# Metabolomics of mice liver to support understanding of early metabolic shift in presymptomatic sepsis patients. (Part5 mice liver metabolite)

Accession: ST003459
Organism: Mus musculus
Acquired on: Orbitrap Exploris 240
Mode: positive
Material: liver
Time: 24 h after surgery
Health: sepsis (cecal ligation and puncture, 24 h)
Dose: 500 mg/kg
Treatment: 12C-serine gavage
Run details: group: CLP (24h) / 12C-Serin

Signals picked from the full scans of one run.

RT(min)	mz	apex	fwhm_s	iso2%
7.00	902.201	9.9e5	3	-
7.00	709.089	8.6e5	3	-
7.00	827.268	7.5e5	3	-
7.00	709.161	7.0e5	2	-
7.00	765.094	6.7e5	3	-
7.00	763.788	6.4e5	3	-
7.00	708.733	5.9e5	3	-
7.00	344.254	5.6e5	4	-
7.00	901.657	5.6e5	3	-
7.00	767.395	5.0e5	3	-
7.00	828.600	4.8e5	3	-
7.00	708.661	4.8e5	3	-
7.00	763.864	4.8e5	3	-
7.00	831.176	4.4e5	3	-
7.00	831.263	4.3e5	3	-
7.00	767.549	4.2e5	3	-
7.00	826.521	4.0e5	3	-
7.00	764.939	3.5e5	5	-
7.00	828.932	3.3e5	3	-
7.00	618.887	3.2e5	3	-
7.00	902.472	3.0e5	3	-
7.00	366.237	2.4e5	5	-
7.00	767.243	2.4e5	3	-
7.00	831.513	2.3e5	3	-
7.00	710.515	2.2e5	5	-
7.00	833.344	1.7e5	4	-
7.00	661.883	1.5e5	4	-
7.00	197.117	1.2e5	7	-
7.01	423.275	8.8e5	3	-
7.01	902.292	8.0e5	3	-
7.01	299.110	6.0e5	3	-
7.01	831.425	5.5e5	3	-
7.01	767.473	5.5e5	3	-
7.01	902.383	5.0e5	3	-
7.01	765.017	4.9e5	3	-
7.01	763.021	4.8e5	3	-
7.01	765.171	4.3e5	3	-
7.01	767.625	4.3e5	3	-
7.01	831.345	4.1e5	3	-
7.01	828.765	3.8e5	3	-
